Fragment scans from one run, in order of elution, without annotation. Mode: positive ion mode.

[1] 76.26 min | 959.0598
646.8312 [52], 647.9199 [26], 941.1446 [85], 942.1542 [100], 942.9103 [6]

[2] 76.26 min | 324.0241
222.9769 [31], 223.9793 [3], 264.0033 [41], 264.9875 [100], 265.9895 [10], 284.0188 [2]

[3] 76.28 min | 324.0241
107.0921 [7], 114.0067 [3], 123.0959 [5], 127.1400 [3], 137.1077 [4], 139.1354 [4], 149.0886 [6], 177.9526 [3], 180.1430 [4], 181.1306 [4]
194.1765 [3], 195.1075 [9], 201.0965 [4], 203.0930 [4], 212.1253 [3], 227.1302 [6], 247.2964 [5], 249.1816 [3], 250.2371 [5], 262.1662 [3]
264.0699 [100], 264.9896 [90], 266.1142 [31], 280.2756 [5], 282.2289 [14], 283.0876 [3], 288.3246 [13], 289.2673 [12], 296.2899 [12], 297.3460 [3]
301.1035 [4], 304.2636 [3], 305.3816 [32], 306.2752 [93], 307.2624 [54], 315.1785 [11]

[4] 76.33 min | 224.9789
99.0147 [3], 104.9604 [2], 111.0212 [9], 113.0404 [3], 121.0401 [6], 123.1372 [9], 124.1280 [6], 125.0459 [2], 137.1101 [3], 141.1115 [3]
149.1333 [3], 151.0830 [9], 153.0862 [3], 156.1089 [2], 161.1547 [3], 165.1454 [8], 167.0104 [11], 168.1331 [5], 179.1172 [5], 181.9948 [4]
183.1222 [12], 184.0260 [8], 189.2384 [13], 197.2071 [9], 207.1161 [100], 208.2488 [16]

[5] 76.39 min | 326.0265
111.1096 [2], 121.0747 [2], 170.2011 [4], 183.0684 [7], 186.2102 [2], 193.1094 [2], 194.1369 [3], 198.1883 [2], 235.8743 [2], 242.2389 [2]
248.1895 [6], 250.1039 [2], 252.1554 [3], 261.2833 [3], 266.0302 [100], 267.0674 [54], 268.1896 [9], 270.1251 [3], 279.2985 [2], 281.3392 [5]
284.2354 [9], 285.0055 [2], 290.3161 [12], 291.2189 [6], 294.3261 [3], 298.2879 [3], 307.2427 [8], 308.1843 [48], 309.2838 [21], 324.2524 [3]

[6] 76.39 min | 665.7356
352.3939 [12], 353.3974 [4], 356.3884 [1], 646.7236 [6], 647.7266 [4], 665.7358 [100]

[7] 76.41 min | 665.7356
353.4320 [20], 552.4009 [6], 553.4446 [11], 607.5085 [5], 608.5193 [21], 609.4534 [100], 610.4962 [4], 646.8480 [62], 647.8212 [78], 648.8388 [31]

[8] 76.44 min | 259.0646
98.9652 [2], 104.0132 [2], 104.0160 [2], 114.9134 [4], 123.1266 [2], 137.1387 [2], 151.8272 [2], 156.9599 [3], 215.9279 [2], 217.0176 [12]
236.2371 [2], 256.8203 [2], 259.0655 [100]

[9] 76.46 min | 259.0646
71.9747 [4], 102.9279 [6], 109.0907 [7], 136.1433 [12], 148.1718 [8], 149.1660 [35], 150.1354 [10], 157.0033 [25], 161.1968 [19], 187.0896 [6]
197.1089 [3], 199.1716 [67], 201.1570 [4], 203.2497 [7], 217.0764 [45], 223.1901 [5], 231.2112 [34], 240.2888 [10], 241.2429 [100], 242.2057 [22]

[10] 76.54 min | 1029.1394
239.0986 [4], 253.1979 [8], 271.1200 [6], 295.3154 [11], 370.4401 [4], 450.1956 [7], 532.7354 [6], 533.5187 [4], 564.2795 [8], 628.8500 [13]
675.8331 [8], 706.6862 [7], 708.6676 [8], 777.4734 [9], 811.4760 [14], 835.8240 [11], 843.1392 [8], 857.1195 [9], 866.7571 [5], 867.9446 [10]
878.5596 [6], 879.2992 [10], 894.8043 [7], 899.5634 [5], 903.8223 [7], 939.0690 [8], 967.5483 [5], 970.9604 [7], 982.8901 [4], 993.2418 [26]
994.0777 [11], 998.3967 [17], 1010.5694 [10], 1011.7925 [100], 1012.4538 [11], 1020.2855 [34]

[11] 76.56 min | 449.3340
85.1189 [19], 99.1090 [11], 100.1133 [5], 123.0102 [6], 139.0956 [3], 141.0713 [46], 142.1226 [37], 143.1564 [12], 179.1154 [3], 199.0739 [3]
237.1668 [3], 245.0889 [3], 253.1374 [3], 289.1219 [24], 290.0825 [39], 291.1685 [46], 307.2277 [5], 308.2416 [18], 309.2381 [25], 321.3230 [3]
329.2977 [4], 343.3590 [4], 372.3198 [3], 383.7545 [3], 385.4642 [3], 389.3166 [24], 390.2927 [4], 391.2159 [11], 407.4852 [11], 413.4265 [5]
414.3503 [4], 419.8043 [12], 431.3783 [100], 432.4414 [23], 433.1829 [19], 440.4324 [8]

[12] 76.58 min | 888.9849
272.2646 [8], 297.2392 [4], 300.3370 [35], 325.2511 [4], 338.3583 [6], 357.3989 [12], 603.6186 [4], 815.7212 [5], 828.7890 [4], 830.6696 [5]
831.4223 [4], 850.9682 [4], 853.8659 [9], 871.0437 [100], 872.1379 [86]

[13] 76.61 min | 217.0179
81.0860 [4], 115.0891 [11], 121.0342 [3], 129.0779 [11], 133.1240 [14], 135.1244 [3], 147.1266 [3], 155.0710 [40], 157.1529 [100], 158.0725 [19]
159.0863 [8], 161.2118 [10], 173.1389 [74], 175.1195 [28], 183.0853 [10], 187.2003 [3], 188.1902 [6], 189.2433 [5], 198.0182 [3], 199.0704 [80]
200.0804 [8]

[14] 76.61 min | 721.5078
154.8256 [8], 159.1660 [10], 184.0733 [100], 185.0763 [12], 238.7623 [8], 270.7784 [8], 296.7828 [10], 348.2950 [10], 442.1810 [9], 465.2674 [10]
592.6247 [10], 652.9588 [10]

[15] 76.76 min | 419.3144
85.0705 [9], 127.0605 [61], 148.9189 [13], 163.1127 [9], 205.0671 [7], 234.1614 [8], 239.1962 [9], 247.1818 [6], 255.3140 [13], 261.2044 [19]
275.1125 [100], 279.2563 [6], 283.1961 [6], 284.9262 [8], 289.2283 [6], 293.2166 [21], 295.1439 [5], 301.3093 [5], 303.2197 [7], 307.2259 [13]
327.0830 [9], 333.2760 [6], 345.2958 [8], 359.0474 [15], 360.3841 [5], 361.2380 [28], 362.2708 [5], 363.2470 [13], 373.3866 [5], 378.3276 [5]
383.3217 [11], 385.1808 [6], 401.3623 [96], 402.4548 [20], 403.2785 [5], 411.3809 [7]

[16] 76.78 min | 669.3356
123.0540 [6], 221.1965 [10], 261.2288 [5], 275.2852 [5], 301.2314 [7], 311.2687 [31], 312.3535 [6], 353.6897 [5], 483.6995 [7], 495.4856 [7]
512.5195 [8], 543.9938 [24], 545.6053 [7], 564.9440 [12], 576.2548 [5], 582.7775 [11], 584.5461 [28], 587.3466 [5], 595.4797 [7], 606.8534 [5]
608.1883 [6], 609.5490 [26], 611.1284 [100], 612.0849 [8], 613.1403 [5], 615.8517 [6], 616.6377 [8], 625.7217 [8], 631.5731 [8], 633.5614 [13]
639.1670 [7], 641.5963 [5], 649.9903 [9], 650.9262 [39], 651.7731 [59], 652.5722 [37]

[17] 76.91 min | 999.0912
327.1882 [6], 435.4778 [4], 477.5620 [7], 491.6727 [4], 492.5411 [7], 498.5164 [10], 615.6402 [3], 672.7925 [4], 674.5566 [2], 685.6591 [3]
687.5385 [8], 697.9305 [8], 727.9083 [7], 753.9073 [2], 768.7419 [7], 770.8662 [4], 800.1313 [2], 826.9130 [3], 852.9751 [22], 885.5000 [6]
920.1915 [2], 921.4977 [7], 926.8588 [8], 938.5426 [6], 941.7968 [4], 954.0118 [4], 955.1783 [4], 957.0338 [3], 963.0973 [8], 964.1378 [9]
966.2356 [3], 978.1651 [15], 980.1821 [8], 981.4192 [100], 982.2968 [44], 983.0544 [16]

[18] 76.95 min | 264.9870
95.0855 [3], 97.1011 [3], 109.1011 [3], 111.1172 [2], 121.1011 [3], 123.1169 [2], 135.1173 [3], 149.1327 [3], 221.9932 [7], 222.9771 [100]
223.9783 [80], 224.9791 [34], 247.2424 [10], 247.9724 [3], 264.9872 [73]

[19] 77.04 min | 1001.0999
236.1719 [16], 314.9124 [22], 338.2141 [10], 389.9846 [13], 424.9286 [24], 547.7291 [10], 620.8827 [41], 625.6149 [11], 651.4394 [17], 658.1800 [22]
673.6288 [16], 710.0422 [14], 725.7425 [11], 730.5884 [12], 732.8442 [13], 733.7510 [9], 754.8662 [14], 762.8281 [36], 795.6849 [12], 814.3836 [14]
829.2184 [14], 838.9216 [23], 856.8238 [11], 899.0040 [13], 917.9045 [13], 927.0084 [26], 927.9890 [14], 939.9913 [16], 943.1757 [30], 948.4173 [34]
955.9468 [30], 957.6601 [29], 966.0928 [14], 983.0357 [100], 983.9685 [92], 984.8518 [38]

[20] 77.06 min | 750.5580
184.0989 [10], 203.0620 [6], 211.1747 [5], 341.3454 [5], 355.3492 [9], 356.3495 [5], 361.3152 [30], 364.2759 [100], 369.3403 [4], 371.2402 [5]
387.3138 [69], 390.3803 [60], 392.4662 [15], 426.5064 [6], 457.2255 [5], 509.7090 [5], 511.8394 [6], 514.3392 [7], 521.6206 [5], 569.3443 [5]
593.1689 [5], 609.5771 [7], 628.8654 [4], 652.7126 [4], 662.7243 [12], 665.6260 [11], 689.9307 [13], 690.5606 [19], 692.1644 [17], 692.9951 [7]
705.0164 [4], 707.6896 [18], 715.6255 [5], 732.6309 [85], 733.5172 [30], 742.2214 [9]

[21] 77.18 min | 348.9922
95.0857 [99], 137.9995 [73], 191.9529 [70], 206.2446 [86], 290.1333 [84], 331.2442 [100]

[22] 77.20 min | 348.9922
86.1189 [5], 99.0277 [4], 109.1285 [4], 123.0617 [3], 163.0258 [5], 167.1360 [4], 178.9489 [13], 185.1042 [4], 191.0099 [7], 193.1649 [5]
212.1587 [3], 219.0483 [4], 229.1860 [4], 231.1963 [6], 235.1391 [4], 237.2919 [8], 245.2448 [14], 263.1558 [3], 265.2076 [6], 270.2466 [6]
275.1760 [4], 288.0329 [4], 289.0639 [18], 293.2976 [4], 302.2134 [5], 303.2811 [3], 304.1547 [7], 307.2740 [8], 313.1454 [3], 314.1221 [11]
317.2902 [4], 321.2811 [6], 321.9456 [4], 330.3905 [5], 331.2825 [100], 340.6505 [14]

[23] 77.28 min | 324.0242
128.9971 [4], 137.1039 [7], 139.1628 [4], 147.1375 [5], 152.0656 [7], 162.0659 [3], 164.1025 [5], 167.1207 [4], 180.0257 [8], 181.0231 [5]
212.1570 [15], 221.1810 [4], 236.2281 [4], 237.0193 [4], 238.9722 [6], 241.2636 [4], 244.2194 [3], 250.2006 [4], 261.2089 [5], 264.0399 [94]
265.0206 [99], 266.1251 [21], 267.1111 [10], 268.2931 [6], 278.2152 [12], 280.1091 [6], 281.1521 [4], 282.3055 [19], 283.1340 [6], 288.1769 [6]
289.1505 [15], 292.3259 [6], 295.2271 [3], 305.2863 [44], 306.2401 [100], 307.2842 [27]

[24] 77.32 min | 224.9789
107.0427 [4], 113.0117 [3], 115.0353 [2], 123.0127 [3], 125.1448 [5], 132.9716 [4], 137.0403 [4], 141.1684 [4], 149.1124 [5], 150.0813 [2]
151.0495 [10], 153.1087 [2], 161.1385 [5], 165.1642 [16], 166.0306 [2], 168.1217 [10], 169.0686 [7], 179.0679 [26], 183.1495 [21], 183.9401 [10]
193.0784 [4], 196.2524 [2], 197.2183 [5], 207.1772 [100], 208.1679 [15]

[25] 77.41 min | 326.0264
103.0667 [3], 109.0871 [4], 136.8385 [4], 139.0352 [8], 166.1609 [2], 183.2169 [2], 195.1258 [3], 198.0516 [2], 211.1789 [3], 214.1363 [3]
221.0303 [3], 238.1678 [3], 263.2758 [2], 265.9723 [100], 266.9850 [51], 268.0880 [10], 273.1499 [2], 279.2346 [3], 281.2856 [4], 282.1982 [7]
283.2020 [6], 284.1669 [2], 285.0499 [2], 290.3189 [4], 291.3647 [7], 294.3573 [2], 307.2445 [10], 308.2267 [60], 309.1921 [21]

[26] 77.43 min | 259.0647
108.9913 [3], 123.1206 [27], 147.0867 [6], 149.1195 [3], 155.0807 [10], 156.9898 [10], 159.1475 [8], 170.1472 [9], 170.9844 [15], 173.9685 [5]
175.0969 [9], 176.9515 [4], 180.1148 [8], 183.0241 [5], 185.0459 [5], 187.0589 [2], 189.1095 [5], 195.0859 [3], 197.0930 [19], 198.1964 [8]
199.1463 [24], 200.9913 [21], 213.2079 [41], 215.1547 [5], 216.2080 [12], 217.0706 [69], 223.2333 [7], 225.2613 [11], 231.2053 [6], 241.2761 [100]
242.1565 [43], 245.8014 [7]

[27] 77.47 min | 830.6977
183.9801 [100], 211.1855 [3], 246.1736 [2], 307.3297 [2], 530.4673 [2], 532.8592 [3], 536.5260 [3], 545.5361 [3], 546.5156 [4], 560.7287 [2]
573.7619 [4], 574.6791 [7], 578.9905 [5], 586.5991 [2], 594.9377 [2], 611.5246 [3], 629.2269 [2], 633.5958 [5], 636.8408 [4], 641.5389 [5]
647.7803 [4], 689.6770 [18], 726.3135 [8], 746.3002 [3], 753.2148 [2], 768.7006 [2], 770.7348 [14], 772.0038 [8], 772.6179 [3], 783.9243 [4]
786.6263 [2], 788.2991 [4], 798.9634 [3], 809.4053 [3], 812.8157 [33], 813.7022 [15]

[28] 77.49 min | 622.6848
267.2927 [8], 287.1726 [4], 300.3459 [5], 323.3683 [3], 324.3946 [4], 439.5301 [3], 477.6784 [5], 479.2328 [3], 491.4147 [4], 492.7285 [3]
504.4316 [3], 506.4666 [4], 511.4991 [3], 527.4637 [4], 537.4907 [5], 540.7516 [3], 544.6072 [3], 546.0413 [3], 562.3394 [13], 563.2136 [14]
564.3005 [7], 564.9733 [4], 567.4436 [24], 568.5981 [3], 577.6988 [4], 578.5750 [6], 581.3354 [5], 584.2916 [3], 586.7690 [3], 587.6777 [5]
589.4693 [4], 596.9968 [6], 604.8109 [100], 605.7509 [50], 613.8511 [5], 614.7333 [7]

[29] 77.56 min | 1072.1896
224.9684 [10], 512.4592 [12], 561.6571 [23], 569.6863 [18], 627.4589 [9], 633.9556 [14], 701.6193 [17], 823.5607 [11], 839.1760 [16], 868.0914 [15]
878.8412 [11], 882.9781 [17], 909.4630 [24], 922.9095 [15], 925.4457 [12], 927.2526 [15], 938.0130 [18], 939.7780 [10], 954.0091 [11], 955.2285 [16]
972.0408 [19], 977.2296 [12], 980.5368 [15], 984.0657 [11], 987.2327 [24], 989.7932 [10], 1012.3842 [32], 1013.0287 [16], 1017.2502 [34], 1025.7932 [15]
1028.4091 [11], 1031.3293 [23], 1042.4481 [26], 1054.6760 [100], 1055.3271 [94], 1063.3912 [34]

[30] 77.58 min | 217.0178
55.9645 [3], 95.0868 [4], 114.0602 [5], 115.0279 [3], 117.1244 [2], 118.9966 [8], 121.0426 [2], 127.0305 [5], 129.0005 [10], 132.9549 [12]
147.1152 [8], 155.0843 [100], 157.0852 [84], 158.0379 [21], 158.8942 [3], 162.0114 [2], 173.0656 [75], 175.1066 [26], 181.0654 [4], 189.1504 [5]
199.0860 [53], 200.0883 [6]

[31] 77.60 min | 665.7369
352.4314 [9], 552.5437 [5], 553.4359 [11], 605.6001 [3], 606.6989 [2], 608.4595 [29], 609.5040 [100], 610.6410 [3], 646.8997 [17], 647.9008 [50]
648.7927 [16], 657.0823 [2]

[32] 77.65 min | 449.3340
99.0337 [7], 109.0536 [4], 125.0883 [4], 141.1153 [33], 142.1482 [28], 178.9622 [4], 255.1903 [4], 261.2234 [4], 269.2234 [4], 275.0622 [5]
285.2562 [4], 289.1219 [20], 290.2849 [57], 291.2449 [38], 307.2435 [7], 308.2795 [14], 309.2599 [21], 318.2297 [4], 319.2865 [5], 364.0317 [9]
365.6517 [4], 371.7419 [4], 386.6862 [4], 389.2944 [20], 390.2642 [16], 391.2821 [42], 392.2166 [7], 393.3904 [8], 405.1409 [6], 407.4459 [6]
413.4283 [9], 414.3140 [9], 419.6819 [6], 431.4841 [100], 432.4931 [10], 433.3131 [10]

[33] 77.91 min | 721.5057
184.1611 [23], 307.2816 [9], 338.3725 [100], 366.3297 [9], 447.5472 [10], 452.4527 [13], 487.4924 [9], 518.4894 [9], 538.5134 [8], 557.4899 [10]
562.6633 [9], 566.7877 [24], 567.7770 [27], 575.5593 [11], 583.4629 [11], 594.8808 [12], 595.8198 [20], 604.7988 [22], 617.1567 [12], 632.9020 [43]
633.6336 [41], 639.5486 [10], 640.4543 [15], 657.5936 [10], 661.4805 [38], 662.2925 [21], 662.9551 [19], 663.5739 [14], 667.6572 [8], 677.1219 [9]
685.7634 [20], 702.7740 [21], 703.6279 [83], 704.8415 [14], 705.7271 [11], 712.8215 [11]

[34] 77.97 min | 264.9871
97.1010 [3], 109.1011 [2], 221.9929 [5], 222.9771 [100], 223.9783 [75], 224.9791 [24], 247.2424 [7], 264.9873 [80]

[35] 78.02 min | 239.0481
116.9680 [30], 117.9714 [10], 134.9777 [2], 138.0005 [56], 138.9847 [5], 139.1116 [3], 156.0109 [5], 162.0006 [32], 179.0271 [100], 180.0108 [6]
180.9952 [50], 182.1543 [14], 193.1226 [2], 195.0358 [9], 196.0397 [39], 196.1691 [3], 197.0410 [82], 221.2022 [5], 222.1858 [6]

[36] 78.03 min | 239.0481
123.0531 [3], 133.0100 [10], 153.1383 [2], 178.1136 [7], 178.9914 [100], 180.2004 [4], 181.1668 [7], 183.1912 [2], 193.0785 [4], 195.0692 [4]
196.0475 [22], 197.0479 [46], 203.1702 [6], 211.2645 [3], 220.1595 [2], 221.2362 [54], 222.1960 [10]

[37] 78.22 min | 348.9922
86.1122 [7], 105.1034 [4], 125.1000 [7], 139.0555 [4], 151.1300 [6], 179.0990 [8], 182.0190 [4], 191.1702 [8], 193.2424 [4], 205.2634 [5]
207.2136 [5], 211.1410 [4], 217.0220 [6], 219.1798 [6], 223.2319 [8], 236.1990 [6], 237.1831 [4], 239.2017 [4], 246.1750 [15], 256.2795 [6]
264.0763 [5], 264.9751 [6], 267.0880 [7], 273.1046 [11], 287.2596 [9], 289.2529 [17], 291.1304 [20], 305.3410 [8], 307.1436 [6], 313.2299 [21]
317.3113 [6], 330.6587 [25], 331.3457 [100], 332.1814 [14], 340.3415 [5], 346.2766 [4]

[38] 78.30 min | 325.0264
97.0195 [5], 113.0552 [5], 123.1082 [3], 137.0991 [3], 138.9860 [3], 167.1712 [4], 169.0006 [4], 179.1516 [3], 181.0579 [4], 183.9908 [3]
191.1287 [5], 193.0681 [11], 195.1661 [4], 205.1571 [3], 211.1639 [4], 219.0854 [3], 237.1549 [5], 239.1650 [3], 247.2588 [4], 251.1904 [3]
265.0230 [67], 266.0040 [45], 267.0735 [35], 269.1889 [4], 279.2815 [9], 281.2067 [3], 282.1096 [5], 283.1125 [11], 283.9634 [4], 288.3499 [6]
289.3242 [15], 292.2427 [3], 297.3170 [3], 306.2134 [6], 307.2532 [100], 308.0695 [3]

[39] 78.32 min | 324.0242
69.0495 [3], 116.0828 [5], 123.0322 [5], 139.1768 [3], 165.1544 [3], 168.0052 [3], 170.1811 [3], 178.1111 [5], 179.0769 [3], 180.0345 [9]
181.1006 [9], 182.0493 [5], 206.0382 [4], 207.1372 [8], 225.0879 [4], 235.2214 [8], 239.2430 [5], 245.2565 [3], 257.9183 [4], 263.1468 [14]
264.0446 [100], 265.0610 [72], 266.1641 [24], 267.0991 [4], 278.2970 [5], 280.2474 [3], 282.1702 [15], 283.0950 [9], 287.3436 [4], 288.3566 [7]
289.3433 [8], 296.2943 [7], 305.2112 [40], 306.3005 [92], 307.2320 [31], 308.2390 [3]

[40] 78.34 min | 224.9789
97.1060 [2], 99.1095 [3], 113.0352 [3], 123.1408 [15], 124.1135 [5], 126.0200 [2], 137.0371 [4], 141.0953 [3], 143.1409 [3], 147.0213 [2]
151.0503 [14], 153.1674 [2], 162.1965 [3], 164.0205 [6], 165.1018 [15], 167.1774 [6], 168.1132 [15], 179.1335 [19], 183.2223 [8], 184.0444 [22]
189.2168 [10], 197.1233 [15], 207.1953 [100], 208.1137 [11], 208.9870 [3]

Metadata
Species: Homo sapiens
Acquired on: LTQ Orbitrap Velos
Study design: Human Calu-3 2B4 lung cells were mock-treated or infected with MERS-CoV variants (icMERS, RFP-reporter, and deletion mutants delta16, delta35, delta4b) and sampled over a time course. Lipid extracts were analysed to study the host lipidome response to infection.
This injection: material: Calu-3 2B4 cells; time: 18 hours; method: lipidomics, positive mode; treatment: icMERS-CoV infection
Data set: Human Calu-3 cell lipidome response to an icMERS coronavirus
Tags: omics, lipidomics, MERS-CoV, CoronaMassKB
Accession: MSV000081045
